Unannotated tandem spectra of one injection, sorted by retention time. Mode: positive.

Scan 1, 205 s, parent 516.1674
401.2328 35
415.0234 5
444.1981 11
456.0444 5
458.6947 18
460.1443 5
473.2736 20
481.0574 6
498.1968 20
499.2126 100
507.8209 45

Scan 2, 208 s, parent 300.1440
184.1671 1
185.9241 1
198.1036 2
214.1033 2
215.0685 3
224.1800 1
225.0642 2
226.2693 4
227.2166 2
237.1620 6
241.0584 4
242.0144 2
243.1139 1
244.1913 3
255.1820 4
256.1476 3
257.1640 4
258.2300 4
265.1727 2
268.2652 9
269.2478 6
271.0974 4
272.2170 6
281.2821 4
282.2042 34
283.1658 22
300.1396 100

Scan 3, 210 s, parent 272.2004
88.0418 6
129.0997 8
137.1687 4
147.1583 20
149.1710 8
166.1853 4
180.1436 11
182.0848 10
198.2021 10
200.2081 6
210.1083 15
212.2060 25
215.2058 7
216.0894 7
227.2176 7
228.1208 11
229.1073 7
240.0690 5
242.1505 8
249.0510 7
254.2197 100
255.2225 45

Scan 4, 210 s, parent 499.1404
189.0313 25
198.9923 20
245.0940 34
387.0164 31
443.0788 100
499.1417 9

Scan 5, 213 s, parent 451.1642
387.1519 50
395.0865 100
433.1179 45

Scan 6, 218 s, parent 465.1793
331.0902 4
387.1441 63
409.0629 53
433.1055 100

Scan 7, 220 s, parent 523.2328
365.1851 4
415.0903 7
424.9477 5
437.9091 4
441.2365 8
444.7444 7
458.8770 7
463.1485 24
465.1376 100
487.1812 6
491.2085 5
505.3220 12
506.2582 12
514.2183 15
514.9449 12

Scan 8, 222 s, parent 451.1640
331.0942 5
387.1731 55
395.0580 100
433.1374 44

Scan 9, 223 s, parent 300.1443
80.8683 4
130.0691 6
160.1331 15
168.1526 6
183.1496 6
199.1070 11
200.1996 5
211.2201 6
225.2100 6
226.1559 11
228.2461 10
230.2851 4
239.2929 5
240.2181 9
241.0868 9
243.2303 6
244.1890 8
245.0750 6
254.1835 16
257.2140 10
258.1971 15
264.2256 7
265.1910 6
268.2774 15
271.2454 4
272.1969 16
281.3520 16
282.1809 100
283.1225 60

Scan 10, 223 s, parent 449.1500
181.0626 11
260.9925 13
269.1299 20
337.0235 34
353.1871 16
371.1976 16
392.1099 16
393.0843 100
399.1490 7

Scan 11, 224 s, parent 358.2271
130.0498 1
273.2757 1
358.2280 100

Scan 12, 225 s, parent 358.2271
130.1331 5
147.1354 5
192.2345 9
195.1440 5
225.1981 6
227.1156 13
228.1900 29
229.1035 26
265.2780 5
266.3228 5
271.1492 7
273.0970 12
274.2619 5
284.2257 7
298.1486 17
299.1000 5
300.0097 6
301.0829 4
312.2608 6
314.3826 7
316.8474 5
323.1540 8
326.3499 7
339.2500 5
340.2760 47
341.1530 100

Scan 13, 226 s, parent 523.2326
131.9234 35
143.0221 33
150.0722 29
206.9836 29
211.8109 26
237.2393 31
268.1357 29
387.1887 56
433.1541 100
452.5172 28
465.1779 67
466.8423 27

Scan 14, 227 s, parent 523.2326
414.9638 5
443.9575 8
458.8288 12
465.1224 100
505.4059 6
506.3216 4
514.7166 14

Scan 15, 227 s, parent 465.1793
331.1373 5
387.1438 61
409.0805 39
433.1304 100

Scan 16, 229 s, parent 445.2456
122.8862 11
133.0854 24
152.8310 9
154.9438 10
192.8179 11
253.1947 42
255.0560 10
271.2059 100
315.1806 30
316.1832 42
413.3050 13
445.2421 86

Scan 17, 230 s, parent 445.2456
271.2790 25
385.0417 4
409.2761 6
427.2865 46
428.3402 100
429.2049 14

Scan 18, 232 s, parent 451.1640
331.1370 5
387.2093 54
394.4381 5
395.1101 100
433.1547 47

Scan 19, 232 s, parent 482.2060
97.0045 11
133.0861 6
149.0361 5
167.0468 7
174.0314 11
195.0417 11
197.0573 50
226.0629 10
230.0939 100
231.0783 6
286.1562 35
331.1295 28
376.1103 5
377.0924 13
386.2090 79
387.1932 21
404.2195 25
409.1185 5
425.1102 15
426.1131 11
432.1703 16
433.1533 20
464.2000 4
465.1794 6

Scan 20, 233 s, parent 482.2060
386.3139 8
404.1988 20
409.1025 13
423.1166 4
425.2375 5
432.2083 6
433.2476 5
440.0636 7
450.1198 12
464.3742 17
465.1649 100

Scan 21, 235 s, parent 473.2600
121.0646 14
133.0858 37
165.0914 7
177.1115 10
247.2045 9
291.2318 7
357.1461 13
393.1285 9
409.1746 100
413.1300 40
414.1336 11
417.0854 8
431.1411 11
432.1441 5
473.2531 4

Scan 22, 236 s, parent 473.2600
388.1487 7
409.2641 23
410.3753 4
413.1192 37
414.2189 12
415.2712 8
417.1060 7
419.8074 5
425.3669 66
455.2809 21
461.8161 6
467.3814 100

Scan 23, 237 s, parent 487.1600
244.2556 9
371.3528 6
375.0642 8
393.2706 4
397.1942 4
405.1624 12
426.2895 5
427.1749 7
428.3499 5
429.1563 12
430.1085 19
431.0688 100
431.8610 5
434.3165 5
439.9002 60
451.1408 6
455.3904 7
468.3063 10
469.2894 90
470.2636 24
476.3862 9
477.9965 5
481.2207 7
482.0388 16

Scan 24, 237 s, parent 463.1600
275.0079 17
351.0392 16
407.1017 100

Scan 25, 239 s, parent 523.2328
463.2844 11
465.1514 100
505.1951 5
506.1928 10
514.4637 16
515.0766 13

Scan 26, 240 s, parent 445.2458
245.2489 4
271.2624 11
287.2282 5
312.3567 5
316.8234 9
341.1466 5
385.0405 10
387.1729 7
407.0805 5
409.0055 14
412.1803 5
418.9327 4
427.3233 71
428.3001 100
429.1672 26

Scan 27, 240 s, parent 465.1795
331.0891 4
387.1565 64
409.0876 44
433.1216 100

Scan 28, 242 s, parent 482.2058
94.0595 21
121.0652 39
133.0855 100
148.8353 21
183.1741 31
230.0951 40
247.2039 33
325.9959 19
331.1247 26
353.1044 25
386.2095 28
401.9527 20
426.1134 45
437.3979 21
447.9265 24
456.8077 20
465.1699 59
467.5168 25

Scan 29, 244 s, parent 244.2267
87.0780 15
100.0865 100
104.1222 6
226.2209 73
227.1793 30

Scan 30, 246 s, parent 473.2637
409.1852 8
415.2804 6
425.3975 53
455.2252 6
461.9500 5
467.4232 100

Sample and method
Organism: Homo sapiens
Mass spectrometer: LTQ Velos ETD
Method: lipidomics LC-MS/MS positive mode
Clinical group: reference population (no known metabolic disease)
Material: cerebrospinal fluid
Project: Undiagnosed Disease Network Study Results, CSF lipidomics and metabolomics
